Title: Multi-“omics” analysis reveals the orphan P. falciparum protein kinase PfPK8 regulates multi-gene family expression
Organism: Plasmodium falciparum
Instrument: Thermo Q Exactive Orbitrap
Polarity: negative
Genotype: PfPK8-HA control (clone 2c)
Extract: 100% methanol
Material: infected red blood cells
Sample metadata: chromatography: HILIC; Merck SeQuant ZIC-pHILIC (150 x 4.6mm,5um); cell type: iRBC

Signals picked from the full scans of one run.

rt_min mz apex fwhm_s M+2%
12.85 262.076 6.2e4 7 -
12.85 257.078 6.1e4 10 -
12.85 273.989 5.2e4 9 -
12.87 372.223 2.4e5 19 -
12.87 158.046 1.1e5 11 -
12.87 224.056 8.3e4 11 -
12.87 255.996 8.1e4 8 -
12.87 302.099 7.6e4 9 -
12.87 408.203 7.4e4 8 -
12.87 419.087 7.0e4 6 -
12.87 939.642 6.9e4 13 -
12.87 87.009 6.1e4 5 -
12.88 254.000 1.3e5 13 -
12.88 488.236 1.1e5 47 -
12.90 159.066 1.4e5 41 -
12.90 434.094 5.4e4 6 -
12.91 112.999 1.5e5 17 -
12.91 373.208 1.4e5 13 -
12.91 169.834 5.5e4 11 -
12.91 112.968 5.2e4 14 -
12.93 199.805 3.4e5 6 -
12.93 233.031 8.8e4 9 -
12.93 303.083 7.6e4 12 -
12.93 187.061 6.8e4 26 -
12.94 238.025 3.0e5 11 40
12.94 103.015 8.3e4 43 -
12.96 474.257 7.9e4 11 -
12.96 180.080 7.4e4 5 -
12.96 180.046 5.6e4 11 -
12.96 96.976 5.1e4 9 -
12.98 383.123 1.5e5 11 -
12.98 391.154 1.1e5 10 -
12.98 412.147 8.3e4 12 -
12.98 143.071 7.2e4 70 -
12.98 399.096 5.2e4 12 -
12.99 131.046 1.2e5 35 -
12.99 431.153 1.1e5 17 -
12.99 185.082 5.0e4 47 -
13.01 112.975 3.8e5 9 -
13.01 202.049 3.5e5 11 -
